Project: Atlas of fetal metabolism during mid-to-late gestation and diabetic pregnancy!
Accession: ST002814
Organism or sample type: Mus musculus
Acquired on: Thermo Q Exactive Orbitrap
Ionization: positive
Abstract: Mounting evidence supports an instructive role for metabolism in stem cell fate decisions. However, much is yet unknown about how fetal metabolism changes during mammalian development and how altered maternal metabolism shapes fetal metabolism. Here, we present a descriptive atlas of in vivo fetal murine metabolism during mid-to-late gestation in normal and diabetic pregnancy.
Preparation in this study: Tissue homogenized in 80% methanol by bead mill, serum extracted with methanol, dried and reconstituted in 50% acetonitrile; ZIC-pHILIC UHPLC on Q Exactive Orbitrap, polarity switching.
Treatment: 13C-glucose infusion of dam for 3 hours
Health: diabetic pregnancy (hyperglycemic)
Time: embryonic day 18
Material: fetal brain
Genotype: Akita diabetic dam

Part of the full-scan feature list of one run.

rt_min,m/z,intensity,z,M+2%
15.70,359.9214,8.1e3,-,-
15.70,113.0712,4.6e3,-,-
15.70,239.1485,4.2e3,-,-
15.70,400.8828,3.9e3,-,-
15.76,209.0687,3.2e4,-,-
15.76,212.1252,2.5e4,-,-
15.76,297.9595,2.5e4,-,-
15.76,202.0684,1.7e4,-,-
15.76,261.9455,8.9e3,-,-
15.76,222.9207,8.7e3,-,-
15.76,220.9191,7.8e3,-,-
15.76,212.0743,7.7e3,-,-
15.76,219.9889,5.9e3,-,-
15.76,243.9650,5.2e3,-,-
15.76,536.8624,4.3e3,-,-
15.76,112.0759,4.0e3,-,-
15.76,508.0023,3.6e3,-,-
15.82,120.9724,6.5e4,-,-
15.82,212.0134,5.1e4,-,-
15.82,178.9028,7.7e3,-,-
15.82,222.9459,6.0e3,-,-
15.82,335.1568,5.6e3,-,-
15.82,438.8395,5.6e3,-,-
15.82,437.8982,5.5e3,-,-
15.82,140.9589,4.9e3,-,-
15.82,217.0817,4.9e3,-,-
15.82,171.0535,4.8e3,-,-
15.82,216.1230,4.7e3,-,-
15.88,212.1287,4.3e4,-,-
15.88,212.0586,3.0e4,-,-
15.88,244.9333,5.7e3,-,-
15.88,167.0467,5.5e3,-,-
15.88,104.0825,4.1e3,-,-
15.88,458.8464,4.1e3,-,-
15.94,203.9555,4.4e4,-,-
15.94,195.9826,2.4e4,-,-
15.94,199.9958,1.5e4,-,-
15.94,384.9045,6.9e3,-,-
15.94,142.1226,4.9e3,-,-
15.94,370.2327,4.3e3,-,-
16.00,212.1748,5.0e4,-,-
16.00,340.9150,1.8e4,-,-
16.00,161.9986,9.2e3,-,-
16.00,178.9685,6.6e3,-,-
16.00,356.0051,5.9e3,-,-
16.00,289.9576,4.3e3,-,-
16.00,164.9204,4.0e3,-,-
16.00,219.9291,3.6e3,-,-
16.00,226.1796,3.3e3,-,-
16.06,256.0584,3.3e4,-,-
16.06,218.8952,1.3e4,-,-
16.06,422.8640,1.0e4,-,-
16.06,196.9667,8.4e3,-,-
16.06,121.9731,7.7e3,-,-
16.06,378.8736,7.2e3,-,-
16.06,180.9039,5.3e3,-,-
16.06,240.9184,4.9e3,-,-
16.06,258.9280,4.6e3,-,-
16.12,162.9289,5.0e4,-,-
16.12,296.9255,2.4e4,-,-
16.12,126.0526,1.6e4,-,-
16.12,166.9748,1.2e4,-,-
16.12,202.9178,9.1e3,-,-
16.12,122.9699,8.7e3,-,-
16.12,458.8851,5.8e3,-,-
16.12,160.9012,5.4e3,-,-
16.12,224.9409,5.4e3,-,-
16.12,144.0429,5.0e3,-,-
16.17,212.1786,4.5e4,-,-
16.17,136.9497,2.2e4,-,-
16.17,260.9117,1.1e4,-,-
16.17,159.9955,9.0e3,-,-
16.17,264.9331,8.1e3,-,-
16.17,242.9100,7.8e3,-,-
16.17,284.8666,6.8e3,-,-
16.17,244.9020,6.0e3,-,-
16.17,215.0761,5.8e3,-,-
16.23,164.9299,3.8e4,-,-
16.23,212.1261,3.6e4,-,-
16.23,218.9484,2.9e4,-,-
16.23,213.0942,2.0e4,-,-
16.23,362.8968,1.8e4,-,-
16.23,406.8866,1.7e4,-,-
16.23,212.0331,1.5e4,-,-
16.23,262.9377,1.0e4,-,-
16.23,198.9616,9.0e3,-,-
16.23,524.8562,7.7e3,-,-
16.23,284.9269,6.7e3,-,-
16.23,171.1724,5.5e3,-,-
16.23,200.1642,4.8e3,-,-
16.23,187.1075,4.5e3,-,-
16.23,95.0400,3.9e3,-,-
16.29,186.9438,1.3e5,1,13
16.29,202.9215,1.1e5,-,-
16.29,226.9361,1.0e5,1,12
16.29,212.0107,3.5e4,-,-
16.29,296.0508,1.6e4,-,-
16.29,340.0405,1.1e4,-,-
16.29,173.1284,9.9e3,-,-
16.29,280.9109,8.7e3,-,-
16.29,306.9276,8.2e3,-,-
16.29,306.9015,7.8e3,-,-
16.29,284.9194,7.6e3,-,-
16.29,204.9223,7.6e3,-,-
16.29,298.9213,7.5e3,-,-
16.29,168.0436,6.9e3,-,-
16.29,528.8285,6.5e3,-,-
16.29,450.8501,5.9e3,-,-
16.29,490.8690,5.8e3,-,-
16.29,384.8785,5.7e3,-,-
16.29,139.1116,5.4e3,-,-
16.29,266.9142,4.8e3,-,-
16.35,292.9076,7.4e4,1,13
16.35,268.8928,6.7e4,-,-
16.35,140.9713,5.1e4,-,-
16.35,212.1746,3.8e4,-,-
16.35,206.9431,3.7e4,-,-
16.35,308.8852,3.6e4,-,-
16.35,180.9638,2.6e4,-,-
16.35,250.9326,2.4e4,-,-
16.35,228.9506,1.9e4,-,-
16.35,186.9117,1.7e4,-,-
16.35,226.9040,1.7e4,-,-
16.35,184.9611,1.4e4,-,-
16.35,328.9095,1.2e4,-,-
16.35,362.0223,1.1e4,-,-
16.35,402.0149,9.6e3,-,-
16.35,424.0225,6.9e3,-,-
16.35,352.8752,6.5e3,-,-
16.35,157.0858,5.1e3,-,-
16.35,162.0452,4.7e3,-,-
16.41,358.8792,4.7e4,1,-
16.41,484.8943,3.9e4,-,-
16.41,398.8717,3.4e4,-,-
16.41,464.8435,3.3e4,-,-
16.41,374.8564,2.2e4,-,-
16.41,312.9065,2.2e4,-,-
16.41,530.8134,2.0e4,-,-
16.41,414.8488,1.6e4,-,-
16.41,636.7786,1.2e4,-,-
16.41,546.7908,1.2e4,-,-
16.41,266.8964,9.7e3,-,-
16.41,286.9277,9.4e3,-,-
16.41,405.1987,9.2e3,-,-
16.41,480.8190,9.1e3,-,-
16.41,440.8773,8.1e3,-,-
16.41,234.1806,5.5e3,-,-
16.47,378.8785,1.5e4,-,-
16.47,356.8965,1.5e4,-,-
16.47,570.8091,1.3e4,-,-
16.47,444.8499,1.1e4,-,-
16.52,380.8994,1.7e5,1,-
16.52,402.8815,1.1e5,1,-
16.52,548.8639,1.0e5,1,-
16.52,446.8452,6.8e4,-,-
16.52,136.0214,3.8e4,-,-
16.52,663.8458,3.5e4,-,-
16.52,747.8284,2.7e4,-,-
16.52,579.8639,2.2e4,-,-
16.52,559.8547,1.5e4,-,-
16.52,946.7944,1.5e4,-,-
16.52,760.7920,1.4e4,-,-
16.52,168.9383,6.5e3,-,-
16.52,196.1176,5.5e3,-,-
16.52,153.1272,5.3e3,-,-
16.52,201.1233,4.6e3,-,-
16.58,526.8821,1.5e5,1,4
16.58,340.8811,1.5e5,-,-
16.58,632.8459,1.1e5,1,-
16.58,716.8280,1.1e5,1,-
16.58,358.9175,9.9e4,-,-
16.58,486.8637,9.7e4,-,-
16.58,800.8103,7.6e4,1,-
16.58,424.8634,7.5e4,-,-
16.58,380.8737,7.3e4,-,-
16.58,464.8817,7.1e4,-,-
16.58,570.8457,6.9e4,-,-
16.58,884.7926,6.1e4,1,-
16.58,610.8640,6.0e4,-,-
16.58,654.8279,5.9e4,-,-
16.58,694.8460,5.7e4,-,-
16.58,252.9277,4.9e4,-,-
16.58,758.8192,4.0e4,-,-
16.58,676.8096,4.0e4,-,-
16.58,442.8997,3.9e4,-,-
16.58,674.8371,3.7e4,-,-
16.58,778.8283,3.6e4,-,-
16.58,621.8549,3.6e4,-,-
16.58,705.8371,3.5e4,-,-
16.58,738.8100,3.4e4,-,-
16.58,727.8186,3.3e4,-,-
16.58,968.7751,3.2e4,-,-
16.58,822.7919,3.0e4,-,-
16.58,842.8010,3.0e4,-,-
16.58,508.8458,3.0e4,-,-
16.58,592.8274,2.9e4,-,-
16.58,590.8547,2.8e4,-,-
16.58,926.7840,2.8e4,-,-
16.58,685.8278,2.8e4,-,-
16.58,698.7928,2.6e4,-,-
16.58,811.8008,2.6e4,-,-
16.58,601.8455,2.5e4,-,-
16.58,906.7746,2.4e4,-,-
16.58,552.8096,2.4e4,-,-
16.58,486.8378,2.3e4,-,-
16.58,643.8366,2.3e4,-,-
16.58,853.7920,2.2e4,-,-
16.58,769.8097,2.2e4,-,-
16.58,789.8195,2.2e4,-,-
16.58,614.8116,2.0e4,-,-
16.58,530.8299,1.8e4,-,-
16.58,895.7833,1.7e4,-,-
16.58,862.8113,1.6e4,-,-
16.58,831.8104,1.5e4,-,-
16.58,937.7753,1.5e4,-,-
16.58,358.8920,1.3e4,-,-
16.58,873.8022,1.3e4,-,-
16.58,257.1492,1.2e4,-,-
16.58,612.8363,1.2e4,-,-
16.58,990.7575,1.1e4,-,-
16.58,720.7737,8.0e3,-,-
16.58,678.7870,6.4e3,-,-
16.58,804.7557,6.4e3,-,-
16.63,274.9354,1.4e5,-,-
16.63,212.9354,4.8e4,-,-
16.63,142.0054,2.7e4,-,-
16.63,208.9382,2.5e4,-,-
16.63,128.9916,2.5e4,-,-
16.63,682.8235,2.2e4,-,-
16.63,724.8149,1.9e4,-,-
16.63,128.9368,1.9e4,-,-
16.63,640.8326,1.8e4,-,-
16.63,808.7966,1.8e4,-,-
16.63,147.9978,1.7e4,-,-
16.63,766.8052,1.6e4,-,-
16.63,128.9584,1.5e4,-,-
16.63,755.8155,1.4e4,-,-
16.63,861.7786,1.3e4,-,-
16.63,693.8138,1.3e4,-,-
16.63,216.0661,1.2e4,-,-
16.63,598.8415,1.2e4,-,-
16.63,735.8057,1.2e4,-,-
16.63,128.9576,1.1e4,-,-
16.63,651.8230,1.0e4,-,-
16.63,819.7873,9.6e3,-,-
16.63,609.8323,9.5e3,-,-
16.63,945.7604,8.1e3,-,-
16.63,143.9846,6.9e3,-,-
16.69,106.9718,1.7e5,-,-
16.69,816.7844,2.8e4,-,-
16.69,105.0426,2.5e4,-,-
16.69,900.7661,2.1e4,-,-
16.69,713.8234,1.6e4,-,-
16.69,671.8322,1.5e4,-,-
16.69,629.8420,1.4e4,-,-
16.69,754.7837,1.1e4,-,-
16.69,168.9693,9.6e3,-,-
16.69,165.0119,6.7e3,-,-
16.75,290.8835,9.1e4,-,-
16.75,396.8734,6.0e4,-,-
16.75,542.8558,5.9e4,-,-
16.75,356.8549,4.7e4,-,-
16.75,648.8198,4.1e4,-,-
16.75,564.8378,3.7e4,-,-
16.75,732.8018,3.6e4,-,-
16.75,396.8475,3.3e4,-,-
16.75,418.8556,3.1e4,-,-
16.75,480.8557,2.9e4,-,-
16.75,502.8376,2.9e4,-,-
16.75,626.8380,2.5e4,-,-
16.75,670.8016,2.4e4,-,-
16.75,128.9930,2.1e4,-,-
16.75,710.8196,2.0e4,-,-
16.75,586.8196,2.0e4,-,-
16.75,462.8191,1.9e4,-,-
16.75,84.9117,1.7e4,-,-
16.75,458.8735,1.7e4,-,-
16.75,692.7829,1.6e4,-,-
16.75,608.7980,1.2e4,-,-
16.75,118.1003,6.2e3,-,-
16.75,203.2229,5.9e3,-,-
16.81,250.8911,2.0e5,-,-
16.81,312.8912,1.1e5,-,-
16.81,334.8731,9.0e4,-,-
16.81,228.9094,4.8e4,-,-
16.81,290.9094,4.7e4,-,-
16.81,558.8297,4.6e4,-,-
16.81,186.9178,3.8e4,-,-
16.81,374.8915,3.5e4,-,-
16.81,372.8288,2.8e4,-,-
16.81,144.9731,2.7e4,-,-
16.81,268.9016,2.1e4,-,-
16.81,144.9211,1.4e4,-,-
16.81,252.8893,1.4e4,-,-
16.86,266.8650,2.0e5,-,-
16.86,328.8652,1.0e5,-,-
16.86,306.8574,6.4e4,-,-
16.86,350.8470,6.3e4,-,-
16.86,412.8473,4.8e4,-,-
16.86,574.8038,4.8e4,-,-
16.86,268.8630,2.6e4,-,-
16.86,390.8653,2.5e4,-,-
16.86,272.0323,2.1e4,-,-
16.86,228.0062,1.0e4,-,-
16.92,122.9455,1.8e5,-,-
16.92,306.8833,6.8e4,-,-
16.92,202.8917,6.2e4,-,-
16.92,244.8832,5.7e4,-,-
16.92,590.7778,5.1e4,-,-
16.92,80.9543,5.0e4,-,-
16.92,366.8210,5.0e4,-,-
16.92,428.8213,4.5e4,-,-
16.92,322.8314,4.2e4,-,-
16.92,160.8779,2.8e4,-,-
16.92,528.7775,1.9e4,-,-
16.92,592.7759,1.6e4,-,-
16.92,490.8216,1.6e4,-,-
16.92,404.7768,1.4e4,-,-
16.92,124.9437,1.3e4,-,-
16.92,466.7771,1.2e4,-,-
16.92,308.8812,1.1e4,-,-
16.98,282.8390,1.7e5,-,-
16.98,344.8391,1.0e5,-,-
16.98,444.7952,5.8e4,-,-
16.98,382.7950,4.7e4,-,-
16.98,628.7336,3.7e4,-,-
16.98,506.7955,3.5e4,-,-
16.98,284.8370,3.4e4,-,-
16.98,406.8395,3.2e4,-,-
16.98,160.9229,3.1e4,-,-
16.98,338.8053,3.1e4,-,-
16.98,160.8468,2.6e4,-,-
16.98,728.6891,2.6e4,-,-
16.98,544.7515,2.5e4,-,-
16.98,160.8941,2.4e4,-,-
16.98,608.7495,2.2e4,-,-
16.98,346.8370,2.0e4,-,-
16.98,446.7930,1.8e4,-,-
16.98,828.6450,1.7e4,-,-
16.98,160.8957,1.6e4,-,-
16.98,690.7331,1.6e4,-,-
16.98,928.6020,1.3e4,-,-
16.98,790.6892,1.2e4,-,-
16.98,384.7928,1.2e4,-,-
16.98,730.6879,1.1e4,-,-
16.98,830.6436,7.6e3,-,-
16.98,566.7327,7.6e3,-,-
16.98,408.8374,7.3e3,-,-
16.98,212.1384,7.1e3,-,-
17.04,218.8656,9.8e4,-,-
17.04,606.7515,5.5e4,-,-
17.04,644.7074,3.9e4,1,46
17.04,324.8551,3.2e4,-,-
17.04,94.9052,3.0e4,-,-
17.04,176.8668,3.0e4,-,-
17.04,176.9002,2.9e4,-,-
17.04,176.8121,2.8e4,-,-
17.04,744.6631,2.8e4,1,61
17.04,706.7067,2.3e4,-,-
17.04,94.9399,2.2e4,-,-
17.04,222.9015,1.9e4,-,-
17.04,806.6632,1.8e4,-,-
17.04,164.8974,1.8e4,-,-
17.04,94.9266,1.7e4,-,-
17.04,944.5765,1.7e4,-,-
17.04,176.8517,1.6e4,-,-
17.04,94.9207,1.5e4,-,-
17.04,726.6833,1.4e4,-,-
17.04,676.7061,1.4e4,-,-
17.04,482.7515,1.3e4,-,-
17.04,652.6926,1.2e4,-,-
17.04,882.5735,1.1e4,-,-
17.04,420.7511,1.1e4,-,-
17.04,675.7066,1.0e4,-,-
17.04,776.6626,1.0e4,-,-
17.04,708.7056,1.0e4,-,-
17.04,653.6931,9.9e3,-,-
17.04,582.7071,9.6e3,-,-
17.04,766.6440,9.5e3,-,-
17.04,340.8034,9.5e3,-,-
17.04,380.7832,8.5e3,-,-
17.04,634.7151,8.0e3,-,-
17.04,866.5983,7.9e3,-,-
17.04,351.1306,6.3e3,-,-
17.09,232.8414,1.9e5,-,-
17.09,360.8130,1.6e5,-,-
17.09,376.7870,1.6e5,-,-
17.09,238.8752,1.5e5,-,-
17.09,322.8573,1.5e5,-,-
17.09,314.7867,1.4e5,-,-
17.09,278.8291,1.1e5,-,-
17.09,622.7255,7.6e4,-,-
17.09,460.7692,7.5e4,-,-
17.09,79.9902,6.8e4,-,-
17.09,300.8109,6.8e4,-,-
17.09,180.8712,6.7e4,-,-
17.09,340.8291,6.6e4,-,-
17.09,422.8133,6.1e4,-,-
17.09,234.8395,5.9e4,-,-
17.09,378.7850,5.6e4,-,-
